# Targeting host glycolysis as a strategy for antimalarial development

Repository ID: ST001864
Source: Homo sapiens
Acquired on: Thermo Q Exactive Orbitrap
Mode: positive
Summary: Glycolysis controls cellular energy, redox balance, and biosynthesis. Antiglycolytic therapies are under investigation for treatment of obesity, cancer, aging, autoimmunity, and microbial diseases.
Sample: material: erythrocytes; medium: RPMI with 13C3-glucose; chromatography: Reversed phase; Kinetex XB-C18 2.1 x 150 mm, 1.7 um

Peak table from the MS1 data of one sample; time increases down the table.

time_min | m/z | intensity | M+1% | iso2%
0.06 | 100.080 | 5.5e4 | - | -
0.06 | 251.164 | 4.2e4 | - | -
0.08 | 228.232 | 4.6e4 | - | -
0.10 | 86.033 | 4.6e4 | - | -
0.14 | 179.143 | 4.4e4 | - | -
0.15 | 191.082 | 5.1e4 | - | -
0.18 | 126.972 | 3.0e5 | - | -
0.18 | 185.965 | 2.6e5 | - | -
0.18 | 112.018 | 2.3e5 | - | -
0.18 | 257.902 | 1.8e5 | - | -
0.18 | 195.994 | 1.7e5 | - | -
0.18 | 141.984 | 1.7e5 | - | -
0.18 | 327.861 | 1.6e5 | - | -
0.18 | 156.991 | 1.6e5 | - | -
0.18 | 165.983 | 1.4e5 | - | -
0.18 | 90.508 | 1.2e5 | - | -
0.18 | 112.967 | 1.2e5 | - | -
0.18 | 201.928 | 1.1e5 | - | -
0.18 | 144.983 | 9.7e4 | - | -
0.18 | 227.983 | 8.8e4 | - | -
0.18 | 128.971 | 8.4e4 | - | -
0.18 | 111.985 | 7.7e4 | - | -
0.18 | 260.391 | 7.2e4 | - | -
0.19 | 176.953 | 2.7e5 | - | -
0.19 | 140.996 | 1.1e5 | - | -
0.19 | 223.944 | 8.2e4 | - | -
0.19 | 178.991 | 7.1e4 | - | -
0.19 | 146.935 | 6.7e4 | - | -
0.20 | 163.940 | 3.1e5 | - | -
0.20 | 161.970 | 3.1e5 | - | -
0.20 | 142.967 | 2.3e5 | - | -
0.20 | 275.889 | 2.2e5 | - | -
0.20 | 159.965 | 1.2e5 | - | -
0.20 | 135.928 | 1.1e5 | - | -
0.20 | 137.923 | 8.3e4 | - | -
0.20 | 252.944 | 7.7e4 | - | -
0.20 | 119.951 | 7.4e4 | - | -
0.20 | 231.916 | 7.4e4 | - | -
0.20 | 203.931 | 7.3e4 | - | -
0.20 | 158.972 | 7.0e4 | - | -
0.20 | 467.802 | 7.0e4 | - | -
0.20 | 129.952 | 5.9e4 | - | -
0.20 | 114.965 | 5.9e4 | - | -
0.21 | 172.978 | 2.8e5 | - | -
0.21 | 133.927 | 2.4e5 | - | -
0.21 | 345.827 | 2.2e5 | - | -
0.21 | 144.938 | 2.1e5 | - | -
0.21 | 155.975 | 1.5e5 | - | -
0.21 | 90.948 | 1.5e5 | - | -
0.21 | 118.943 | 1.5e5 | - | -
0.21 | 182.962 | 1.4e5 | - | -
0.21 | 178.950 | 1.3e5 | - | -
0.21 | 280.868 | 1.3e5 | - | -
0.21 | 153.938 | 1.1e5 | - | -
0.21 | 155.934 | 1.0e5 | - | -
0.21 | 130.933 | 9.5e4 | - | -
0.21 | 332.839 | 9.4e4 | - | -
0.21 | 184.961 | 8.9e4 | - | -
0.21 | 148.944 | 7.6e4 | - | -
0.21 | 301.837 | 7.5e4 | - | -
0.21 | 255.376 | 7.0e4 | - | -
0.21 | 276.873 | 7.0e4 | - | -
0.21 | 186.906 | 6.8e4 | - | -
0.21 | 306.797 | 6.7e4 | - | -
0.21 | 304.799 | 6.2e4 | - | -
0.21 | 145.924 | 5.9e4 | - | -
0.21 | 173.957 | 5.5e4 | - | -
0.22 | 151.938 | 3.1e5 | - | -
0.22 | 174.954 | 2.4e5 | - | -
0.22 | 186.981 | 2.2e5 | - | -
0.22 | 125.965 | 2.2e5 | - | -
0.22 | 223.989 | 2.2e5 | - | -
0.22 | 293.855 | 2.1e5 | - | -
0.22 | 162.949 | 1.4e5 | - | -
0.22 | 108.914 | 1.3e5 | - | -
0.22 | 201.008 | 1.3e5 | - | -
0.22 | 126.925 | 1.2e5 | - | -
0.22 | 118.968 | 1.1e5 | - | -
0.22 | 159.962 | 9.8e4 | - | -
0.22 | 89.508 | 9.5e4 | - | -
0.22 | 299.890 | 8.5e4 | - | -
0.22 | 153.959 | 7.9e4 | - | -
0.22 | 108.518 | 7.4e4 | - | -
0.22 | 98.014 | 7.1e4 | - | -
0.22 | 213.960 | 6.6e4 | - | -
0.22 | 146.982 | 6.6e4 | - | -
0.22 | 136.953 | 6.5e4 | - | -
0.22 | 317.900 | 6.1e4 | - | -
0.22 | 316.821 | 5.7e4 | - | -
0.23 | 143.959 | 2.3e5 | - | -
0.23 | 110.021 | 1.9e5 | - | -
0.23 | 191.956 | 1.6e5 | - | -
0.23 | 111.969 | 1.4e5 | - | -
0.23 | 133.975 | 1.3e5 | - | -
0.23 | 140.962 | 1.2e5 | - | -
0.23 | 294.884 | 1.1e5 | - | -
0.23 | 171.960 | 9.1e4 | - | -
0.23 | 217.954 | 8.1e4 | - | -
0.23 | 129.055 | 8.0e4 | - | -
0.23 | 209.922 | 7.5e4 | - | -
0.23 | 295.852 | 6.2e4 | - | -
0.23 | 108.959 | 5.5e4 | - | -
0.24 | 100.014 | 8.0e4 | - | -
0.24 | 301.888 | 7.8e4 | - | -
0.24 | 347.824 | 7.4e4 | - | -
0.24 | 201.972 | 5.9e4 | - | -
0.24 | 149.117 | 5.9e4 | - | -
0.25 | 154.967 | 2.0e5 | - | -
0.25 | 153.936 | 1.3e5 | - | -
0.25 | 145.955 | 9.1e4 | - | -
0.25 | 204.967 | 9.0e4 | - | -
0.25 | 98.072 | 7.9e4 | - | -
0.25 | 72.938 | 7.6e4 | - | -
0.25 | 101.509 | 7.5e4 | - | -
0.25 | 87.005 | 6.4e4 | - | -
0.27 | 100.080 | 7.0e4 | - | -
0.29 | 220.118 | 2.1e5 | - | -
0.31 | 152.074 | 4.9e4 | - | -
0.32 | 122.097 | 6.1e4 | - | -
0.32 | 131.071 | 5.2e4 | - | -
0.34 | 79.030 | 5.5e4 | - | -
0.36 | 77.071 | 5.0e4 | - | -
0.37 | 191.082 | 4.5e4 | - | -
0.38 | 131.123 | 5.7e4 | - | -
0.38 | 100.015 | 5.4e4 | - | -
0.38 | 178.058 | 5.3e4 | - | -
0.38 | 134.060 | 4.8e4 | - | -
0.39 | 129.054 | 6.7e4 | - | -
0.40 | 152.115 | 4.8e4 | - | -
0.41 | 100.080 | 6.9e4 | - | -
0.41 | 211.206 | 5.5e4 | - | -
0.41 | 101.035 | 4.3e4 | - | -
0.42 | 261.110 | 6.6e4 | - | -
0.42 | 152.074 | 5.9e4 | - | -
0.42 | 116.079 | 5.3e4 | - | -
0.42 | 207.159 | 5.1e4 | - | -
0.42 | 228.232 | 4.3e4 | - | -
0.42 | 197.190 | 4.3e4 | - | -
0.43 | 99.092 | 5.4e4 | - | -
0.45 | 163.050 | 4.4e4 | - | -
0.46 | 126.066 | 6.1e4 | - | -
0.46 | 168.066 | 5.1e4 | - | -
0.47 | 129.055 | 6.9e4 | - | -
0.48 | 247.191 | 4.6e4 | - | -
0.49 | 218.984 | 6.6e4 | - | -
0.49 | 164.042 | 5.9e4 | - | -
0.50 | 137.046 | 6.4e4 | - | -
0.50 | 170.081 | 4.4e4 | - | -
0.51 | 118.066 | 4.9e4 | - | -
0.55 | 100.080 | 6.6e4 | - | -
0.55 | 251.164 | 6.1e4 | - | -
0.55 | 207.159 | 5.9e4 | - | -
0.55 | 257.248 | 5.7e4 | - | -
0.55 | 116.079 | 5.7e4 | - | -
0.55 | 148.097 | 5.7e4 | - | -
0.55 | 168.066 | 5.1e4 | - | -
0.55 | 163.050 | 4.8e4 | - | -
0.55 | 197.190 | 4.6e4 | - | -
0.55 | 179.143 | 4.3e4 | - | -
0.56 | 192.160 | 5.7e4 | - | -
0.57 | 183.113 | 4.4e4 | - | -
0.58 | 79.055 | 6.9e4 | - | -
0.58 | 127.123 | 6.9e4 | - | -
0.58 | 180.066 | 5.4e4 | - | -
0.58 | 329.005 | 5.0e4 | - | -
0.59 | 129.054 | 6.8e4 | - | -
0.59 | 131.123 | 6.0e4 | - | -
0.60 | 119.082 | 6.5e4 | - | -
0.62 | 128.082 | 6.1e4 | - | -
0.62 | 134.060 | 5.5e4 | - | -
0.62 | 159.962 | 5.1e4 | - | -
0.63 | 98.962 | 5.4e4 | - | -
0.64 | 129.055 | 7.4e4 | - | -
0.64 | 143.118 | 5.4e4 | - | -
0.65 | 129.070 | 5.3e4 | - | -
0.65 | 170.081 | 4.8e4 | - | -
0.66 | 255.232 | 6.3e4 | - | -
0.66 | 116.090 | 5.3e4 | - | -
0.67 | 219.175 | 6.9e4 | - | -
0.67 | 171.113 | 5.6e4 | - | -
0.67 | 178.167 | 4.5e4 | - | -
0.67 | 67.055 | 4.4e4 | - | -
0.68 | 294.264 | 6.3e4 | - | -
0.68 | 131.123 | 5.7e4 | - | -
0.68 | 284.961 | 5.4e4 | - | -
0.68 | 158.087 | 5.4e4 | - | -
0.68 | 183.077 | 4.7e4 | - | -
0.69 | 324.217 | 9.2e4 | - | -
0.69 | 168.961 | 7.0e4 | - | -
0.69 | 163.965 | 6.4e4 | - | -
0.69 | 257.248 | 5.7e4 | - | -
0.69 | 71.086 | 5.6e4 | - | -
0.69 | 102.064 | 5.5e4 | - | -
0.69 | 186.906 | 5.2e4 | - | -
0.69 | 86.033 | 5.1e4 | - | -
0.69 | 128.115 | 4.6e4 | - | -
0.69 | 126.078 | 4.5e4 | - | -
0.69 | 140.115 | 4.5e4 | - | -
0.69 | 155.933 | 4.2e4 | - | -
0.69 | 103.076 | 4.0e4 | - | -
